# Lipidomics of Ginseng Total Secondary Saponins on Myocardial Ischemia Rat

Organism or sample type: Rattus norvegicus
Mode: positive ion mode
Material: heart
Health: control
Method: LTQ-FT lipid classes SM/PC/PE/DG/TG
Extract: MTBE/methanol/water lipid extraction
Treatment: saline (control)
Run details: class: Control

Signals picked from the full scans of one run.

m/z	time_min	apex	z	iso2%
730.538	12.01	1.0e5	1	-
879.514	12.01	3.8e4	-	-
792.552	12.02	4.6e4	-	-
780.553	12.04	7.5e5	1	11
788.521	12.04	6.4e5	1	14
756.553	12.05	5.0e5	1	7
832.585	12.05	1.5e5	1	-
806.568	12.07	3.9e6	1	13
403.284	12.07	1.2e5	2	-
828.550	12.07	6.3e4	-	-
807.540	12.07	4.4e4	-	-
806.655	12.10	1.8e4	-	-
782.568	12.13	5.4e6	1	11
804.551	12.13	8.0e4	1	-
768.553	12.14	9.3e4	-	-
765.525	12.17	8.4e4	-	-
806.602	12.19	1.7e4	-	-
744.553	12.20	8.2e4	1	-
703.574	12.22	8.9e5	1	10
764.543	12.22	4.7e4	-	-
832.584	12.25	6.6e5	1	13
740.522	12.25	4.8e5	1	-
706.537	12.25	1.8e5	-	-
770.569	12.25	6.9e4	-	-
729.590	12.26	1.2e5	-	-
836.542	12.28	4.8e4	-	-
764.521	12.29	4.4e5	1	14
732.553	12.29	2.2e5	1	-
904.591	12.31	1.1e5	1	-
782.568	12.32	4.7e6	1	13
783.627	12.32	2.8e4	-	-
790.537	12.35	9.9e4	-	-
782.607	12.35	3.0e4	-	-
808.584	12.37	6.2e5	1	15
758.568	12.38	2.9e6	1	11
758.627	12.41	2.6e4	-	-
759.526	12.41	2.5e4	-	-
784.584	12.44	3.0e6	1	11
740.522	12.44	2.7e5	1	-
749.532	12.44	9.1e4	-	-
766.558	12.47	6.3e5	1	11
577.519	12.47	7.3e4	-	-
766.536	12.49	1.8e5	1	-
796.584	12.50	4.9e5	1	-
716.522	12.50	3.6e5	1	-
746.569	12.50	1.1e5	-	-
768.589	12.52	1.3e5	-	-
834.599	12.53	2.8e6	1	14
742.537	12.53	4.2e5	1	-
417.300	12.53	6.4e4	-	-
772.584	12.56	3.6e5	1	-
734.568	12.61	2.0e6	1	9
731.605	12.61	4.6e5	1	-
760.584	12.64	2.6e6	1	10
836.616	12.64	2.5e5	1	-
810.599	12.68	4.8e6	1	13
792.553	12.68	5.5e5	1	13
405.300	12.68	1.2e5	-	-
786.547	12.74	4.5e4	-	-
786.599	12.77	6.0e6	1	13
634.540	12.80	9.6e5	1	-
748.585	12.80	6.1e4	-	-
836.616	12.82	2.1e5	1	-
577.519	12.82	4.1e4	-	-
768.553	12.83	1.0e6	1	11
812.616	12.83	6.1e5	1	15
718.537	12.85	1.7e6	1	8
824.615	12.85	2.8e5	1	-
720.589	12.85	7.9e4	-	-
745.621	12.85	6.6e4	-	-
774.600	12.86	1.8e5	1	-
718.513	12.88	4.5e4	-	-
744.553	12.89	8.5e5	1	9
838.631	12.89	4.5e5	1	12
800.615	12.89	4.1e5	1	-
746.605	12.89	1.8e5	1	-
794.568	12.91	1.0e5	1	-
771.636	12.91	6.0e4	-	-
782.568	12.92	9.3e4	-	-
762.600	12.95	6.5e5	1	-
780.574	12.95	6.0e4	-	-
788.615	12.98	5.6e6	1	11
796.584	12.98	1.8e5	1	-
759.637	13.01	9.2e5	1	12
814.631	13.03	4.4e5	1	16
785.652	13.04	4.7e5	1	9
811.668	13.04	3.2e5	1	14
566.550	13.04	1.2e5	-	-
610.540	13.04	8.9e4	-	-
636.556	13.06	4.0e5	1	-
761.587	13.06	2.8e4	-	-
746.569	13.09	2.6e5	1	-
592.566	13.09	8.9e4	-	-
776.615	13.09	3.4e4	-	-
759.571	13.09	2.7e4	-	-
686.571	13.10	1.2e5	-	-
840.648	13.10	3.6e4	-	-
802.631	13.12	2.1e5	1	-
782.569	13.12	4.5e4	-	-
748.621	13.13	1.2e5	-	-
773.652	13.15	3.8e5	1	-
723.510	13.16	8.1e4	-	-
680.479	13.18	9.3e5	1	11
663.453	13.18	4.2e5	1	13
799.668	13.19	2.5e5	1	-
683.500	13.22	1.4e5	1	-
792.595	13.22	7.6e4	-	-
731.490	13.22	6.8e4	-	-
662.571	13.24	1.3e6	1	10
645.544	13.24	7.6e4	-	-
667.526	13.25	1.2e5	1	-
577.519	13.25	8.2e4	-	-
790.632	13.25	7.5e4	-	-
617.511	13.27	1.8e5	1	-
816.647	13.27	1.4e5	1	-
946.718	13.27	1.0e5	-	-
704.581	13.27	7.6e4	-	-
612.556	13.28	1.1e6	1	8
633.485	13.28	1.2e5	1	-
648.628	13.28	8.1e4	-	-
813.683	13.31	1.1e6	1	12
638.571	13.31	4.9e5	1	6
643.527	13.31	4.3e4	-	-
787.668	13.33	1.7e6	1	12
809.650	13.33	5.6e4	1	-
664.587	13.36	5.4e4	1	-
576.571	13.36	4.6e4	-	-
811.603	13.36	2.1e4	-	-
788.616	13.36	1.5e4	-	-
594.582	13.37	1.4e5	1	-
620.597	13.40	9.9e4	1	-
646.613	13.40	6.7e4	1	-
960.734	13.42	4.4e4	-	-
783.571	13.43	1.3e4	-	-
628.551	13.45	1.9e4	-	-
654.566	13.46	6.0e4	-	-
768.552	13.46	1.0e4	-	-
827.699	13.48	4.6e4	1	-
801.683	13.49	7.3e5	1	14
680.582	13.49	2.5e5	1	8
823.666	13.49	7.2e4	1	-
701.511	13.49	6.2e4	1	-
685.537	13.49	2.8e4	-	-
400.842	13.49	1.9e4	-	-
706.597	13.51	7.1e4	1	-
620.561	13.54	4.8e4	-	-
608.597	13.54	1.9e4	-	-
744.592	13.56	4.4e5	1	15
727.565	13.56	6.2e4	1	-
765.521	13.56	5.3e4	-	-
749.547	13.56	5.0e4	-	-
809.621	13.56	2.3e4	1	-
974.750	13.59	9.7e4	1	19
634.613	13.59	6.2e4	1	-
793.598	13.59	3.0e4	-	-
701.493	13.59	2.8e4	1	-
650.644	13.59	2.3e4	-	-
814.577	13.60	3.7e4	-	-
640.586	13.60	1.6e4	-	-
760.584	13.60	1.1e4	-	-
719.541	13.63	8.4e3	-	-
870.694	13.65	2.5e4	-	-
841.716	13.66	2.1e4	1	-
815.699	13.68	1.2e6	1	13
407.850	13.68	2.7e4	2	-
837.681	13.69	1.1e5	1	14
853.655	13.69	2.5e4	-	-
622.613	13.71	1.2e5	1	-
670.610	13.71	2.4e4	1	-
644.594	13.71	1.9e4	-	-
648.628	13.73	1.1e5	1	-
630.618	13.73	2.4e4	-	-
604.602	13.73	2.3e4	-	-
844.680	13.76	6.1e4	-	-
682.597	13.77	1.6e5	1	-
656.582	13.77	4.3e4	-	-
729.542	13.77	2.2e4	-	-
703.527	13.79	3.6e4	1	-
708.613	13.80	1.0e5	1	-
679.511	13.80	1.0e5	-	-
622.576	13.85	8.2e4	1	-
829.715	13.85	6.7e4	1	-
643.506	13.85	3.7e4	1	-
851.697	13.85	9.9e3	-	-
848.630	13.86	2.3e4	1	-
636.628	13.90	7.9e4	1	-
618.618	13.90	2.0e4	-	-
658.610	13.90	1.5e4	-	-
662.644	13.90	1.4e4	-	-
833.584	14.05	1.9e5	1	-
812.653	14.07	4.7e6	1	18
795.628	14.07	3.6e5	1	17
817.610	14.07	1.5e5	1	-
406.327	14.07	1.4e5	2	-
863.665	14.07	8.4e4	-	-
650.644	14.07	7.8e4	-	-
864.669	14.07	7.5e4	-	-
651.647	14.07	6.2e4	-	-
815.580	14.07	5.0e4	-	-
702.497	14.07	3.5e4	-	-
